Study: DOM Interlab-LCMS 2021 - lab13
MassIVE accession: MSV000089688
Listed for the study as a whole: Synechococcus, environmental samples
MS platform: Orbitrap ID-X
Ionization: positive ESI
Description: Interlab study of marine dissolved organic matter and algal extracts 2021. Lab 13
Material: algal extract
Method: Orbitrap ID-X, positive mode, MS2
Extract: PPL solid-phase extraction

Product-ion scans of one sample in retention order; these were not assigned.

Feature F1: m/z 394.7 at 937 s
> 89.1 41
> 133.2 30
> 151.2 6
> 177.3 5
> 195.3 100
> 196.3 8
> 377.7 4

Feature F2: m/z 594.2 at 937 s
> 173.5 6
> 309.6 31
> 310.6 100
> 311.6 21
> 327.7 27
> 328.7 6
> 594.2 32

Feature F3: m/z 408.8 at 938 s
> 89.1 49
> 97.2 5
> 107.2 3
> 130.2 4
> 133.2 28
> 151.2 8
> 173.5 7
> 177.3 5
> 195.3 100
> 196.3 9
> 197.4 4
> 310.6 12
> 391.7 5

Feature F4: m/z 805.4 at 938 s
> 89.8 15
> 89.8 14
> 90.8 4
> 110.5 6
> 111.8 6
> 119.7 6
> 123.6 7
> 133.6 7
> 149.9 7
> 150.8 8
> 151.8 8
> 169.5 8
> 173.5 19
> 173.5 100
> 313.6 45
> 314.6 10
> 333.5 24
> 363.5 12
> 377.1 10
> 497.8 84
> 520.5 11
> 551.8 24
> 592.1 22
> 593.1 19
> 600.0 10
> 665.7 10
> 792.4 11

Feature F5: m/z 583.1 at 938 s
> 81.2 14
> 95.2 13
> 153.3 13
> 168.0 6
> 173.5 25
> 173.5 52
> 179.8 7
> 209.1 5
> 251.4 33
> 263.0 7
> 279.5 82
> 280.5 18
> 281.6 30
> 282.6 100
> 283.5 36
> 283.6 18
> 299.6 41
> 300.6 14
> 311.6 82
> 311.9 5
> 312.6 22
> 538.1 59
> 539.1 25

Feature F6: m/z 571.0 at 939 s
> 87.1 4
> 89.1 100
> 130.2 7
> 131.2 3
> 133.2 96
> 134.2 7
> 143.6 3
> 173.5 21
> 177.3 22
> 207.2 3
> 221.4 6
> 239.4 3
> 283.4 3
> 283.5 8
> 327.5 8
> 371.6 98
> 372.6 20
> 429.1 3
> 529.5 3
> 554.0 6
> 571.0 29

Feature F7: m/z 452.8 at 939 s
> 89.1 54
> 133.2 42
> 151.2 5
> 173.5 3
> 177.3 7
> 195.3 3
> 239.4 100
> 240.4 7
> 435.8 4

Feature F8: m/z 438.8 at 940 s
> 89.1 39
> 130.2 5
> 133.2 33
> 151.2 3
> 173.5 6
> 177.3 6
> 195.3 4
> 239.4 100
> 240.4 8
> 421.8 4

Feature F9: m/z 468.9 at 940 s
> 89.1 66
> 90.2 4
> 130.2 4
> 133.2 44
> 173.5 3
> 173.5 9
> 177.3 14
> 239.4 11
> 283.5 100
> 284.5 15
> 451.8 11
> 452.8 4
> 468.9 4

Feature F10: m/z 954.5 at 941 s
> 97.1 2
> 106.2 5
> 106.2 6
> 120.1 3
> 123.0 4
> 141.8 4
> 157.9 4
> 173.5 75
> 198.0 4
> 250.3 5
> 313.6 8
> 338.0 6
> 405.5 7
> 413.0 5
> 461.6 5
> 497.8 12
> 498.8 10
> 586.6 6
> 660.0 30
> 661.0 28
> 698.0 8
> 749.5 6
> 762.2 6
> 793.3 13
> 954.5 100

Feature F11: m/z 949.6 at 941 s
> 102.0 4
> 102.9 3
> 116.7 5
> 130.4 5
> 140.2 5
> 141.1 5
> 142.0 5
> 150.5 5
> 151.3 7
> 173.5 13
> 173.5 37
> 173.6 6
> 173.9 7
> 182.6 5
> 185.9 6
> 191.8 5
> 199.6 6
> 216.9 6
> 228.1 5
> 235.2 5
> 277.5 35
> 278.5 13
> 293.0 7
> 294.1 6
> 305.1 6
> 308.3 7
> 313.6 44
> 314.6 13
> 351.6 9
> 359.5 6
> 391.5 7
> 486.0 6
> 509.7 6
> 590.1 64
> 591.1 100
> 606.6 7

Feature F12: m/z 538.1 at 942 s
> 281.6 37
> 282.6 100
> 283.6 21
> 299.6 37
> 300.6 9
> 538.1 39

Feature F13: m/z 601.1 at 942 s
> 81.2 21
> 89.1 25
> 90.9 16
> 95.2 18
> 108.4 16
> 116.9 15
> 173.5 23
> 173.5 24
> 173.5 67
> 183.8 19
> 189.2 18
> 238.0 16
> 241.4 17
> 255.5 23
> 268.3 18
> 269.5 25
> 273.5 18
> 291.5 100
> 292.5 26
> 293.7 19
> 313.6 45
> 347.6 41
> 381.3 18
> 558.1 17
> 570.0 25

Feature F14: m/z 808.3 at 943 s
> 89.8 1
> 89.8 2
> 89.9 1
> 89.9 2
> 104.9 1
> 110.0 1
> 110.7 1
> 116.5 1
> 120.2 1
> 124.6 1
> 137.3 1
> 138.6 1
> 145.9 1
> 149.7 1
> 173.5 13
> 178.8 2
> 179.7 1
> 186.1 2
> 203.0 1
> 233.2 2
> 253.0 2
> 313.6 3
> 333.5 11
> 334.5 4
> 346.6 2
> 447.0 2
> 497.8 12
> 498.8 3
> 551.8 2
> 552.8 2
> 687.3 2
> 808.3 100

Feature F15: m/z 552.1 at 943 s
> 74.6 4
> 90.1 4
> 136.6 3
> 146.6 4
> 150.7 4
> 173.5 26
> 173.5 26
> 203.1 4
> 233.3 4
> 282.6 89
> 283.6 15
> 295.6 100
> 296.6 70
> 296.6 28
> 297.6 14
> 307.2 5
> 307.3 4
> 313.6 77
> 314.6 15
> 357.8 4
> 382.9 4
> 542.7 4
> 551.9 7
> 551.9 98
> 552.1 5
> 552.1 54
> 552.2 18

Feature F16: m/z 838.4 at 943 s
> 101.6 6
> 104.1 6
> 110.4 5
> 110.7 6
> 120.0 7
> 125.4 7
> 127.3 6
> 130.5 7
> 132.0 7
> 138.8 8
> 146.8 14
> 146.9 7
> 146.9 11
> 149.6 7
> 161.5 6
> 168.3 7
> 173.5 8
> 173.5 9
> 184.3 7
> 226.5 8
> 227.2 8
> 234.1 9
> 235.8 10
> 241.5 7
> 258.8 9
> 293.3 8
> 313.6 15
> 373.2 9
> 497.8 22
> 819.4 11
> 838.4 100

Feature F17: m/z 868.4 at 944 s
> 96.6 4
> 96.6 5
> 97.0 2
> 109.2 4
> 122.0 2
> 139.5 3
> 140.1 3
> 145.7 3
> 151.0 2
> 163.4 3
> 173.5 38
> 173.5 9
> 192.1 3
> 215.3 5
> 218.7 3
> 245.5 3
> 264.7 3
> 311.6 9
> 313.6 5
> 315.3 4
> 350.3 3
> 353.5 6
> 411.6 4
> 444.2 4
> 611.9 16
> 612.9 13
> 631.7 4
> 666.1 30
> 667.1 27
> 842.5 4
> 868.4 100

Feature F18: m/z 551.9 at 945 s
> 173.5 9
> 173.5 16
> 239.4 7
> 282.6 77
> 283.6 6
> 295.6 100
> 296.6 78
> 296.6 13
> 297.6 9
> 310.6 5
> 313.6 70
> 314.6 8
> 443.7 7
> 551.9 75
> 552.1 4
> 552.1 62
> 552.2 12

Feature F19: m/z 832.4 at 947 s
> 104.8 3
> 111.8 3
> 116.0 3
> 126.7 3
> 135.6 4
> 142.9 4
> 173.5 40
> 173.5 11
> 183.7 4
> 190.3 4
> 193.3 4
> 239.3 5
> 293.7 5
> 299.4 8
> 313.6 9
> 355.4 15
> 497.8 28
> 498.8 12
> 539.9 12
> 589.7 5
> 796.3 82
> 797.4 100
> 832.4 49
> 832.4 5

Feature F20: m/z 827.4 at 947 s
> 95.2 11
> 108.1 7
> 109.2 12
> 120.9 5
> 147.2 8
> 155.5 8
> 172.1 8
> 173.5 66
> 173.5 16
> 173.6 11
> 189.6 10
> 263.5 14
> 307.6 10
> 309.6 32
> 313.6 100
> 314.6 25
> 353.6 11
> 373.6 22
> 391.6 47
> 392.7 25
> 497.8 12
> 498.3 10
> 503.4 10
> 612.1 12
> 630.1 52
> 631.1 80
> 693.9 12
> 700.3 12
> 744.2 12
> 792.3 13
> 827.4 27

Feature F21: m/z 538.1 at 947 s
> 281.6 34
> 282.6 100
> 283.6 22
> 299.6 34
> 300.6 7
> 538.1 38

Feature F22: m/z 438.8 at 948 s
> 89.1 50
> 133.2 40
> 151.2 4
> 177.3 9
> 195.3 3
> 239.4 100
> 240.4 7
> 421.8 4

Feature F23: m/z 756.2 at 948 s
> 94.0 2
> 96.5 2
> 97.6 2
> 104.1 2
> 108.6 2
> 111.5 2
> 113.9 2
> 114.2 2
> 118.8 2
> 121.8 2
> 128.9 2
> 131.6 2
> 136.6 2
> 141.0 3
> 145.2 3
> 149.3 3
> 150.4 3
> 161.7 3
> 163.6 3
> 173.5 39
> 230.4 3
> 291.1 3
> 342.0 3
> 497.8 13
> 499.7 5
> 509.6 4
> 678.3 4
> 756.2 100

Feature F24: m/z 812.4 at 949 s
> 89.6 2
> 90.4 2
> 90.4 2
> 93.7 2
> 93.9 2
> 107.6 2
> 115.8 3
> 120.1 2
> 135.6 2
> 141.3 2
> 147.8 3
> 153.3 3
> 168.9 3
> 173.5 4
> 173.5 5
> 175.1 3
> 201.7 3
> 225.3 3
> 282.2 3
> 313.6 13
> 490.4 3
> 497.8 16
> 498.8 10
> 503.8 3
> 519.9 4
> 555.9 4
> 632.5 4
> 684.1 11
> 685.1 4
> 812.4 100
> 812.4 5

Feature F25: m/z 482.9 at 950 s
> 89.1 70
> 133.2 50
> 173.5 6
> 173.5 4
> 177.3 18
> 195.3 4
> 239.4 5
> 283.5 100
> 284.5 14
> 465.8 6
> 482.9 6

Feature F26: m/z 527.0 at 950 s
> 87.1 4
> 89.1 93
> 90.2 4
> 130.2 4
> 133.2 85
> 134.2 8
> 146.8 4
> 173.5 4
> 177.3 22
> 221.4 5
> 239.4 8
> 283.5 6
> 327.5 100
> 328.5 23
> 509.9 5
> 510.9 4
> 527.0 17

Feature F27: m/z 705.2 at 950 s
> 95.2 3
> 173.5 17
> 244.5 11
> 254.5 4
> 266.5 19
> 267.6 3
> 284.6 23
> 285.6 4
> 493.0 8
> 494.0 6
> 495.8 7
> 511.0 100
> 512.0 50
> 529.0 57
> 530.0 33
> 687.2 4
> 688.2 3
> 705.2 8

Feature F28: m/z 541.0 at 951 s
> 89.1 73
> 133.2 68
> 173.5 14
> 177.3 21
> 281.6 6
> 282.6 10
> 282.6 17
> 283.6 34
> 283.6 15
> 284.6 36
> 284.6 7
> 285.6 16
> 300.6 10
> 301.6 14
> 327.5 100
> 328.5 19
> 386.3 3
> 524.9 4
> 541.0 16
> 541.1 50

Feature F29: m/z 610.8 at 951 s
> 91.1 7
> 114.2 22
> 167.2 7
> 173.5 27
> 173.5 7
> 190.3 6
> 239.3 38
> 240.3 6
> 269.9 3
> 281.6 10
> 282.6 18
> 285.3 21
> 286.3 6
> 299.4 24
> 299.6 7
> 300.4 8
> 309.6 6
> 310.6 12
> 327.7 6
> 355.4 100
> 356.4 27
> 371.5 4
> 373.5 13
> 415.4 8
> 419.4 10
> 420.4 6
> 538.1 7
> 566.1 22
> 577.4 3
> 578.7 4
> 610.8 23
> 611.0 3

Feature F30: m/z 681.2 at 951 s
> 81.6 6
> 91.4 7
> 92.8 6
> 98.5 5
> 113.7 6
> 124.9 7
> 127.3 5
> 155.3 5
> 173.5 52
> 199.4 7
> 205.1 6
> 245.3 6
> 246.7 6
> 312.4 6
> 324.7 6
> 332.7 7
> 340.0 6
> 439.6 30
> 440.6 10
> 495.8 100
> 496.8 30
> 551.9 67
> 552.9 33
> 608.0 55
> 609.0 31
> 609.1 7
> 664.1 87
> 665.1 59
> 672.1 6

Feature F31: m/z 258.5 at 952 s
> 58.1 40
> 61.3 5
> 76.9 5
> 81.0 16
> 81.4 6
> 88.0 7
> 91.1 6
> 106.2 6
> 113.1 6
> 149.8 7
> 173.5 16
> 189.9 6
> 258.5 100

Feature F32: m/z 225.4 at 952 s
> 61.1 4
> 83.2 3
> 99.1 3
> 100.1 5
> 100.2 7
> 117.1 19
> 118.1 46
> 140.1 49
> 141.1 100
> 144.1 6
> 153.3 8
> 162.1 18
> 173.5 8
> 180.2 4
> 181.2 6
> 182.2 8
> 185.2 48
> 225.4 4
> 225.4 16

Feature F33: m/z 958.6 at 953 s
> 102.0 5
> 104.2 6
> 104.7 8
> 106.6 9
> 106.6 7
> 114.4 7
> 129.5 9
> 131.9 10
> 156.6 9
> 164.9 8
> 173.5 60
> 173.5 75
> 201.9 8
> 215.4 9
> 220.9 9
> 234.3 9
> 254.1 10
> 301.8 9
> 307.6 31
> 309.6 56
> 430.1 9
> 497.8 13
> 517.2 10
> 541.3 11
> 575.4 10
> 660.0 50
> 661.0 37
> 797.4 14
> 958.6 100

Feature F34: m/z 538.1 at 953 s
> 281.6 30
> 282.6 100
> 283.6 21
> 299.6 31
> 300.6 8
> 538.1 22

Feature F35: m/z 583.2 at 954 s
> 281.6 46
> 282.6 100
> 283.6 20
> 299.6 55
> 300.6 13
> 538.1 86
> 539.1 45

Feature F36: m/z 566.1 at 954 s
> 281.6 31
> 282.6 100
> 283.6 19
> 299.6 32
> 300.6 7
> 309.6 33
> 310.6 98
> 311.6 23
> 327.7 28
> 328.7 8
> 566.1 68

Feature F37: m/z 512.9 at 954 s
> 71.2 4
> 89.1 89
> 90.2 4
> 130.2 3
> 133.2 80
> 134.2 4
> 146.8 4
> 173.5 5
> 177.3 22
> 221.4 4
> 239.4 5
> 283.5 13
> 327.5 100
> 328.5 19
> 495.9 12
> 512.9 3
> 512.9 16

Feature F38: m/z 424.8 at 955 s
> 89.1 58
> 130.2 5
> 133.2 47
> 151.2 4
> 173.5 3
> 173.5 10
> 177.3 9
> 195.3 11
> 239.4 100
> 240.4 10
> 407.7 7
> 424.6 5

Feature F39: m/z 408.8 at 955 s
> 89.1 44
> 133.2 25
> 151.2 5
> 173.5 7
> 177.3 4
> 195.3 100
> 196.3 5
> 197.4 4
> 391.7 4

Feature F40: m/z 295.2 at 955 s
> 67.0 6
> 83.1 6
> 91.1 60
> 93.5 6
> 93.7 5
> 100.6 6
> 104.6 7
> 128.9 6
> 131.4 6
> 159.1 20
> 161.0 7
> 164.0 6
> 171.1 6
> 173.5 100
> 185.4 5
> 195.3 7
> 197.0 6
> 214.5 6
> 257.0 6
> 271.3 5
> 273.1 7
